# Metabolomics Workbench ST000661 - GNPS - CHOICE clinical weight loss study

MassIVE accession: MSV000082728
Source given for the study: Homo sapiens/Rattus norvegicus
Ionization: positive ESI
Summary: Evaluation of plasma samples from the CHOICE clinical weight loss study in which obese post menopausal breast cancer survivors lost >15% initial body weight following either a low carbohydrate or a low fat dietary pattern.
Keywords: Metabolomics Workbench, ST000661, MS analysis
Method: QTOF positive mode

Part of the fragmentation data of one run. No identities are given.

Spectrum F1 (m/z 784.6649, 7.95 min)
m/z 766.6592 (100) / 643.6054 (94) / 184.0733 (69) / 784.6682 (67) / 604.6021 (47) / 586.5957 (19) / 264.2715 (14) / 574.5928 (13) / 601.5154 (10) / 643.6464 (10) / 725.5208 (8) / 236.2380 (7) / 219.1774 (7) / 363.2894 (5) / 725.4908 (4) / 641.5446 (4) / 641.5865 (4) / 282.2862 (3) / 725.6060 (3).

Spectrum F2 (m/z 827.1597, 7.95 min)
m/z 827.1655 (100) / 184.0749 (14) / 767.6066 (6) / 767.5892 (5) / 643.6133 (5) / 618.6229 (4) / 601.6047 (4) / 797.6422 (3) / 612.6327 (3) / 619.6260 (2) / 824.5416 (2) / 633.1971 (2) / 630.6158 (1) / 511.8561 (1) / 797.6219 (1) / 600.6128 (1) / 643.6490 (1) / 613.6309 (1) / 86.0992 (1) / 518.3760 (1) / 824.5699 (1) / 633.1786 (1) / 633.0009 (1).

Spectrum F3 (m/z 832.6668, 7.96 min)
m/z 832.6716 (100) / 649.5194 (14) / 773.5128 (12) / 184.0740 (10) / 773.5558 (2) / 803.1243 (1) / 691.6041 (1) / 627.5341 (1) / 774.6360 (1) / 361.2807 (1) / 185.0778 (1) / 361.2607 (1) / 773.6385 (1) / 638.1415 (1) / 789.5594 (1) / 535.4805 (1).

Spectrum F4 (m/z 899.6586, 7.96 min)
m/z 899.6567 (100) / 602.5253 (19) / 600.5096 (12) / 601.5207 (12) / 882.7668 (8) / 599.5034 (5) / 840.5907 (3) / 542.3323 (3) / 839.6375 (2) / 780.5555 (2) / 896.8066 (1) / 750.5568 (1) / 736.5356 (1) / 716.6077 (1) / 600.6404 (1) / 556.3489 (1) / 658.2858 (1).

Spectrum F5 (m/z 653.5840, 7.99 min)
m/z 653.5754 (100) / 59.0635 (23) / 379.2894 (9) / 407.3246 (3) / 356.2948 (3) / 548.4646 (3) / 576.4961 (1).

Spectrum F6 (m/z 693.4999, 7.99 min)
m/z 693.4993 (100) / 633.4810 (56) / 321.2112 (38) / 295.1944 (12) / 377.2383 (11) / 573.4631 (4) / 313.2049 (3) / 577.4512 (2) / 355.2654 (2) / 339.2204 (2).

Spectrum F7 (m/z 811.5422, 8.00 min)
m/z 617.5132 (100) / 617.1809 (57) / 217.0184 (44) / 184.0728 (29) / 793.6744 (13) / 616.1750 (8) / 631.6288 (5) / 185.0763 (4) / 630.6124 (4).

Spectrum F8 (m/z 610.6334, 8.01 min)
m/z 337.2725 (100) / 575.5010 (97) / 416.2143 (85) / 313.2698 (61) / 575.4823 (60) / 593.4986 (35) / 575.5365 (34) / 339.2993 (20) / 165.1794 (18) / 270.2389 (18) / 121.0988 (12) / 432.3581 (7).

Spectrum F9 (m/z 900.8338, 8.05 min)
m/z 601.5203 (100) / 603.5357 (60) / 883.7787 (17) / 602.5247 (7) / 599.5050 (6) / 600.5085 (5).

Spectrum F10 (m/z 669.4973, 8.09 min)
m/z 669.4969 (100) / 651.6516 (30) / 427.4016 (13) / 163.1111 (10) / 650.6502 (9) / 403.2035 (7) / 667.4756 (5) / 442.0012 (4) / 429.3745 (3) / 616.1708 (3).

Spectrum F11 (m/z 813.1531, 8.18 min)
m/z 619.1861 (100) / 617.2404 (28) / 618.1870 (22) / 813.1523 (19) / 184.0788 (17) / 185.0807 (6) / 619.1554 (6).

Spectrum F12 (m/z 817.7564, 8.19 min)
m/z 184.0744 (100) / 185.0771 (37) / 186.0785 (14) / 799.6990 (8) / 815.1127 (8).

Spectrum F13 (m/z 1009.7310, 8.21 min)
m/z 815.7031 (100) / 1009.7345 (24) / 184.0737 (13) / 654.6190 (3) / 778.6167 (3).

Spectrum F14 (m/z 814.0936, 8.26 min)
m/z 184.0740 (100) / 795.6925 (70) / 633.6354 (24) / 620.1882 (12) / 264.2672 (8) / 814.0970 (7) / 265.2726 (6) / 632.6379 (6) / 615.6257 (5) / 672.6358 (4).

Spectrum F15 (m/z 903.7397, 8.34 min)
m/z 903.7435 (100) / 604.5392 (12) / 603.5341 (7) / 602.5240 (3) / 606.5519 (2) / 601.5209 (2) / 623.5013 (1) / 605.5493 (1) / 886.7939 (1) / 900.8812 (1) / 621.4854 (1).

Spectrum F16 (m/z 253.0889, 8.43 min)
m/z 195.0361 (100) / 116.9684 (83) / 59.0644 (49) / 253.0910 (8) / 134.9788 (6) / 114.9523 (3).

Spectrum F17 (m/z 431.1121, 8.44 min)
m/z 237.0827 (100) / 195.0359 (63) / 116.9685 (17) / 431.1136 (7) / 134.9797 (3).

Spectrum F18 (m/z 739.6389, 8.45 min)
m/z 739.6307 (100) / 606.5526 (12) / 59.0636 (7) / 465.3902 (5) / 578.5098 (4) / 370.3621 (3) / 357.2064 (3) / 59.0779 (1).

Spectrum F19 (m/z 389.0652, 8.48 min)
m/z 195.0362 (100) / 116.9683 (31) / 371.0548 (18) / 389.0663 (6) / 134.9785 (5).

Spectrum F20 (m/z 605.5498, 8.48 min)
m/z 605.5512 (100) / 264.2685 (22) / 265.2729 (18) / 587.5978 (9) / 282.2795 (4) / 252.2707 (3) / 575.5907 (2) / 283.2856 (2) / 236.2386 (2) / 116.9687 (2) / 237.2406 (2) / 217.0182 (2) / 253.2715 (2) / 411.0365 (2) / 265.2514 (2) / 250.2541 (2) / 195.0374 (1) / 545.3738 (1) / 293.2126 (1) / 341.3540 (1) / 279.1133 (1) / 71.0889 (1) / 57.0720 (1) / 151.1470 (1) / 603.6041 (1).

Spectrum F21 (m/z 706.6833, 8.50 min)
m/z 706.6817 (100) / 59.0633 (14) / 407.3155 (13) / 601.5122 (10) / 409.3499 (10) / 409.3331 (9) / 601.5288 (7) / 370.3568 (5) / 629.5746 (4) / 629.5463 (3) / 263.2413 (3) / 630.5926 (2) / 59.0769 (2) / 181.1608 (1) / 336.2365 (1) / 58.8877 (1).

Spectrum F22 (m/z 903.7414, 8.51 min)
m/z 903.7432 (100) / 604.5386 (15) / 603.5356 (7) / 602.5225 (4) / 606.5521 (3) / 601.5181 (2) / 605.5469 (2) / 623.5013 (1) / 886.7968 (1) / 576.5089 (1) / 900.8730 (1) / 621.4927 (1) / 868.7094 (1) / 599.5062 (1).

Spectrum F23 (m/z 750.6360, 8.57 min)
m/z 750.6419 (100) / 369.3561 (17) / 282.2847 (8) / 310.3127 (8) / 491.4088 (4) / 397.3809 (3) / 383.3728 (3) / 319.2255 (2).

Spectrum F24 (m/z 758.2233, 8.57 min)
m/z 758.2238 (100) / 281.0508 (19) / 503.1090 (12) / 429.0898 (9) / 341.0184 (7) / 415.0370 (6) / 355.0717 (6) / 221.0844 (3) / 147.0651 (2) / 326.9653 (2) / 207.0327 (1) / 299.0593 (1) / 295.1020 (1) / 267.0014 (1) / 755.8179 (1) / 475.0107 (1).

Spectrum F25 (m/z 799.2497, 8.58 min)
m/z 411.0475 (100) / 217.0178 (57) / 605.0779 (32) / 587.0566 (17) / 799.2522 (10) / 781.0787 (7) / 393.0354 (3).

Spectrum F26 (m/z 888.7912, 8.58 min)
m/z 888.7980 (100) / 589.5162 (12) / 591.5356 (10) / 601.5220 (9) / 615.5303 (5) / 830.6938 (3) / 828.5241 (2) / 871.7817 (2) / 871.7340 (2) / 603.5417 (2) / 615.5012 (2) / 870.7284 (2) / 573.4658 (1) / 591.4654 (1) / 629.4897 (1) / 829.5538 (1) / 615.4796 (1) / 575.5055 (1) / 588.5084 (1) / 587.5012 (1) / 603.5230 (1) / 561.4905 (1) / 217.0204 (1) / 245.2213 (1) / 59.0634 (1) / 726.6894 (1) / 617.5386 (1) / 726.7084 (1) / 608.5270 (1) / 601.5726 (1).

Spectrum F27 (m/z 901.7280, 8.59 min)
m/z 602.5232 (100) / 604.5395 (52) / 601.5192 (48) / 603.5357 (28) / 884.7819 (21) / 600.5060 (7) / 901.7221 (5) / 621.4855 (4) / 599.5038 (4).

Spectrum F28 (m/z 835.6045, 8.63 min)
m/z 835.6096 (100) / 184.0737 (12) / 776.6052 (8) / 800.6795 (4) / 652.6064 (4) / 576.5258 (4) / 575.5099 (4) / 538.4857 (3) / 537.4868 (3) / 562.4226 (2) / 775.4594 (2) / 561.4912 (2) / 576.4949 (2) / 776.5262 (2) / 776.6461 (1) / 641.1806 (1) / 543.4487 (1) / 775.4084 (1) / 715.4683 (1) / 832.9910 (1) / 803.5880 (1) / 59.0621 (1) / 562.4988 (1) / 562.5089 (1) / 185.0748 (1) / 833.0256 (1) / 776.5745 (1) / 604.5225 (1) / 357.0984 (1).

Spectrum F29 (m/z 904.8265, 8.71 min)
m/z 904.8275 (100) / 605.5498 (49) / 603.5339 (28) / 604.5384 (18) / 575.5057 (15) / 631.4886 (12) / 869.7219 (9) / 607.4843 (8) / 577.5153 (7) / 630.4805 (7) / 606.4828 (7) / 576.5073 (6) / 613.4838 (6) / 602.5222 (6) / 887.7347 (6) / 589.4871 (4) / 491.3734 (4) / 605.4820 (4) / 851.7131 (4) / 607.5618 (4) / 624.5038 (3) / 606.5513 (3) / 622.4796 (3) / 467.3717 (2) / 531.4025 (2) / 294.2144 (2) / 293.2113 (2) / 887.7982 (2) / 507.4044 (2) / 901.8721 (2).

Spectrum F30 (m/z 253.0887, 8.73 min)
m/z 195.0365 (100) / 116.9688 (77) / 59.0642 (43) / 253.0889 (8) / 134.9788 (5).

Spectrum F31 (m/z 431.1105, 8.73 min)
m/z 237.0832 (100) / 195.0366 (73) / 116.9687 (20) / 134.9788 (5) / 431.1129 (4).

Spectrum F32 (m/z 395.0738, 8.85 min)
m/z 201.0444 (100) / 395.0718 (49) / 140.9857 (12) / 335.0552 (8) / 98.9416 (6) / 219.0540 (5) / 158.9973 (4) / 377.0593 (4) / 232.9847 (4).

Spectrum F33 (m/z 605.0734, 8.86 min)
m/z 217.0173 (100) / 411.0470 (85) / 605.0765 (17) / 587.0521 (9).

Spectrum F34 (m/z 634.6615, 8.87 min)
m/z 265.2723 (100) / 264.2697 (73) / 616.6324 (46) / 266.2748 (36) / 283.2829 (15) / 282.2787 (12) / 604.6293 (11) / 253.2726 (8) / 284.2907 (6) / 252.2705 (4) / 632.6260 (3) / 369.3876 (3).

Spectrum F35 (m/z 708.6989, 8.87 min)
m/z 708.6973 (100) / 59.0636 (16) / 411.3466 (13) / 672.6276 (10) / 409.3315 (10) / 519.4419 (7) / 603.5372 (6) / 491.4080 (5) / 575.5075 (5) / 435.3469 (4) / 463.3798 (4) / 547.4731 (3) / 632.6368 (3) / 264.2690 (2) / 437.3549 (1) / 521.4570 (1) / 691.5871 (1) / 706.4594 (1) / 493.4167 (1) / 706.4107 (1) / 282.2811 (1) / 632.6677 (1) / 435.3733 (1) / 407.3215 (1) / 245.2304 (1) / 650.6466 (1) / 690.5739 (1) / 465.3911 (1) / 263.2352 (1).

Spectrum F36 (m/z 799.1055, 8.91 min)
m/z 411.0472 (100) / 217.0179 (54) / 605.0792 (29) / 799.1051 (14) / 587.0574 (11) / 781.0894 (5).

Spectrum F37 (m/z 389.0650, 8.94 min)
m/z 195.0362 (100) / 116.9685 (33) / 371.0549 (18) / 134.9786 (5) / 389.0689 (4).

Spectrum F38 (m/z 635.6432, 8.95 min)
m/z 635.6459 (100) / 264.2697 (21) / 617.6347 (20) / 265.2729 (8) / 266.2766 (7) / 282.2792 (6) / 283.2847 (4) / 266.2933 (3) / 337.2718 (3) / 509.3044 (3) / 339.2916 (2) / 617.5778 (2) / 441.2956 (2) / 265.2884 (1) / 577.5262 (1) / 267.2813 (1) / 252.2616 (1).

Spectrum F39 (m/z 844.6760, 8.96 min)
m/z 195.0360 (100) / 547.4728 (95) / 599.5051 (54) / 827.7172 (35) / 573.4867 (22) / 545.4581 (13) / 601.5217 (12) / 809.6974 (9) / 184.0740 (8) / 786.6086 (6) / 116.9697 (6) / 549.4818 (5) / 842.0565 (5) / 575.5048 (5) / 263.2336 (3).

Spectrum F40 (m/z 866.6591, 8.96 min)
m/z 672.6284 (100) / 217.0179 (11) / 184.0781 (4) / 848.5789 (4) / 710.3792 (3).
